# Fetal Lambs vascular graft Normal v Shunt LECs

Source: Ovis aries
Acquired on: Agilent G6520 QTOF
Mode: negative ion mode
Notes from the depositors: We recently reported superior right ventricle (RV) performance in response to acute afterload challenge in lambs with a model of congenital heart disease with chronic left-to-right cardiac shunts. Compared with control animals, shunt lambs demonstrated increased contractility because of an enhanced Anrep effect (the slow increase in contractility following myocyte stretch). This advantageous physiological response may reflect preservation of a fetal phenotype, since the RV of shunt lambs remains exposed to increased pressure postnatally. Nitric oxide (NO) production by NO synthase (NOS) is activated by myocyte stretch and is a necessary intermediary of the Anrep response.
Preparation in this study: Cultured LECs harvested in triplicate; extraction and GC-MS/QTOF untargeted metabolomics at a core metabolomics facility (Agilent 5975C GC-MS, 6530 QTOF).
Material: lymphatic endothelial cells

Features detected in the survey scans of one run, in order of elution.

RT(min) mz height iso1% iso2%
21.33 434.295 8.1e2 - -
21.35 209.005 1.0e3 - -
21.35 198.956 9.3e2 - -
21.35 272.882 8.8e2 - -
21.38 440.861 1.6e3 - -
21.40 282.250 1.5e3 - -
21.40 434.878 1.2e3 - -
21.40 325.185 9.9e2 - -
21.40 443.260 9.1e2 - -
21.42 172.829 9.9e2 - -
21.42 218.924 9.6e2 - -
21.43 449.290 8.2e2 - -
21.43 517.848 8.1e2 - -
21.45 256.898 1.1e3 - -
21.45 500.853 1.0e3 - -
21.45 458.831 9.3e2 - -
21.45 448.881 8.5e2 - -
21.47 396.214 9.9e2 - -
21.47 209.003 9.1e2 - -
21.47 168.835 8.6e2 - -
21.47 305.215 8.5e2 - -
21.47 115.076 8.3e2 - -
21.48 234.921 9.7e2 - -
21.48 253.027 9.7e2 - -
21.50 282.253 1.2e3 - -
21.50 579.815 9.8e2 - -
21.50 286.911 8.2e2 - -
21.52 205.015 1.0e3 - -
21.52 426.838 8.6e2 - -
21.52 280.941 8.3e2 - -
21.53 257.923 1.2e3 - -
21.53 422.851 9.2e2 - -
21.53 445.183 8.4e2 - -
21.53 577.822 8.0e2 - -
21.57 250.020 1.0e3 - -
21.57 259.920 9.9e2 - -
21.57 256.901 9.8e2 - -
21.58 218.925 1.1e3 - -
21.60 300.992 1.2e3 - -
21.62 256.238 1.3e3 - -
21.62 223.025 1.0e3 - -
21.63 265.037 1.2e3 - -
21.63 294.886 1.2e3 - -
21.63 318.893 1.2e3 - -
21.63 354.853 9.1e2 - -
21.65 143.109 1.5e3 - -
21.65 455.833 8.9e2 - -
21.67 233.043 1.0e3 - -
21.67 430.834 8.2e2 - -
21.68 498.871 8.3e2 - -
21.70 594.775 9.9e2 - -
21.70 350.845 9.2e2 - -
21.70 458.833 9.1e2 - -
21.70 294.891 9.0e2 - -
21.72 300.997 9.6e2 - -
21.72 462.895 8.4e2 - -
21.72 161.005 8.3e2 - -
21.73 612.783 8.7e2 - -
21.75 171.139 1.2e3 - -
21.75 134.975 9.4e2 - -
21.75 460.902 9.3e2 - -
21.77 424.836 8.9e2 - -
21.78 536.806 1.3e3 - -
21.80 517.854 8.2e2 - -
21.82 434.872 1.2e3 - -
21.82 1176.232 9.0e2 - -
21.83 193.030 1.5e3 - -
21.83 257.922 1.2e3 - -
21.83 252.904 1.2e3 - -
21.83 1031.014 1.0e3 - -
21.83 176.928 1.0e3 - -
21.85 199.170 1.2e3 - -
21.85 280.237 8.7e2 - -
21.85 432.894 8.4e2 - -
21.87 205.012 8.6e2 - -
21.88 438.856 1.6e3 - -
21.88 500.843 1.1e3 - -
21.88 430.844 8.5e2 - -
21.88 413.857 8.3e2 - -
21.90 533.811 1.1e3 - -
21.90 243.967 9.1e2 - -
21.90 280.938 9.0e2 - -
21.92 171.138 1.3e3 - -
21.93 234.922 1.2e3 - -
21.93 416.874 1.0e3 - -
21.95 294.889 1.0e3 52 -
21.95 430.831 9.9e2 - -
21.98 434.879 1.2e3 - -
22.00 443.255 9.0e2 - -
22.02 396.217 9.3e2 - -
22.03 278.943 1.4e3 - -
22.03 176.928 1.3e3 - -
22.03 259.919 9.4e2 - -
22.05 197.039 1.5e3 - -
22.07 293.888 1.2e3 - -
22.07 196.882 1.2e3 - -
22.07 594.778 1.2e3 - -
22.07 252.904 9.6e2 - -
22.07 253.024 8.9e2 - -
22.08 256.897 1.2e3 - -
22.08 264.028 1.1e3 - -
22.08 413.853 8.0e2 - -
22.10 403.071 1.1e3 - -
22.10 407.279 8.5e2 - -
22.12 462.896 8.6e2 - -
22.12 280.236 8.5e2 - -
22.13 291.198 8.6e2 - -
22.13 214.914 8.3e2 - -
22.15 252.902 1.3e3 - -
22.15 406.861 8.3e2 - -
22.15 280.944 8.1e2 - -
22.17 458.829 1.2e3 - -
22.17 207.134 9.7e2 - -
22.18 248.970 1.3e3 - -
22.18 439.867 1.0e3 - -
22.18 517.848 9.8e2 - -
22.18 284.268 8.2e2 - -
22.20 233.043 1.0e3 - -
22.22 311.171 8.1e2 - -
22.23 807.989 1.4e3 - -
22.23 415.871 1.1e3 - -
22.25 354.850 9.0e2 - -
22.25 259.922 8.4e2 - -
22.27 209.006 9.6e2 - -
22.27 406.864 9.3e2 - -
22.27 138.938 9.1e2 - -
22.27 134.969 8.9e2 - -
22.27 302.991 8.9e2 - -
22.27 443.261 8.7e2 - -
22.27 251.018 8.2e2 - -
22.28 300.992 1.0e3 - -
22.30 408.862 1.5e3 - -
22.30 422.849 8.7e2 - -
22.33 533.813 9.5e2 - -
22.33 252.901 9.5e2 - -
22.33 460.898 9.4e2 - -
22.35 519.849 1.0e3 - -
22.35 171.137 8.6e2 - -
22.35 396.218 8.4e2 - -
22.37 218.926 1.0e3 - -
22.40 193.014 1.6e3 - -
22.40 196.886 1.2e3 - -
22.40 294.891 1.2e3 - -
22.40 434.877 1.1e3 - -
22.42 216.923 1.5e3 - -
22.42 205.013 9.4e2 - -
22.42 354.856 8.1e2 - -
22.43 196.880 1.3e3 - -
22.43 253.028 1.1e3 - -
22.45 500.849 1.3e3 - -
22.47 430.835 9.7e2 - -
22.50 280.943 1.1e3 - -
22.50 259.921 9.3e2 - -
22.50 380.901 9.3e2 - -
22.52 264.034 1.2e3 - -
22.52 1031.008 8.8e2 - -
22.53 536.808 1.6e3 32 -
22.53 176.045 1.4e3 - -
22.53 197.039 1.3e3 - -
22.55 354.851 9.4e2 - -
22.55 209.004 9.4e2 - -
22.57 282.249 1.3e3 - -
22.57 216.926 1.2e3 - -
22.57 234.921 1.2e3 - -
22.60 439.870 1.0e3 - -
22.60 638.781 1.0e3 - -
22.60 163.004 8.0e2 - -
22.65 280.238 8.9e2 - -
22.67 161.002 8.6e2 - -
22.68 294.887 1.2e3 - -
22.68 318.892 1.0e3 - -
22.68 171.138 9.5e2 - -
22.70 257.921 1.5e3 - -
22.70 455.835 1.1e3 - -
22.70 424.838 9.0e2 - -
22.70 325.183 8.7e2 - -
22.70 1033.985 8.1e2 - -
22.72 533.815 1.1e3 - -
22.72 413.859 9.6e2 - -
22.72 499.841 9.5e2 - -
22.72 1062.015 8.9e2 - -
22.72 280.234 8.5e2 - -
22.72 348.839 8.0e2 - -
22.73 196.885 1.4e3 - -
22.73 445.253 8.9e2 - -
22.75 218.923 1.2e3 - -
22.77 439.870 1.1e3 - -
22.77 443.254 9.8e2 - -
22.78 294.890 1.2e3 - -
22.78 256.899 1.0e3 - -
22.80 442.859 8.2e2 - -
22.82 410.855 1.5e3 - -
22.82 251.015 1.0e3 - -
22.83 209.006 1.3e3 - -
22.83 250.018 1.1e3 - -
22.85 256.236 1.2e3 - -
22.85 138.939 1.0e3 - -
22.85 260.914 1.0e3 - -
22.85 177.037 8.4e2 - -
22.87 264.034 1.2e3 - -
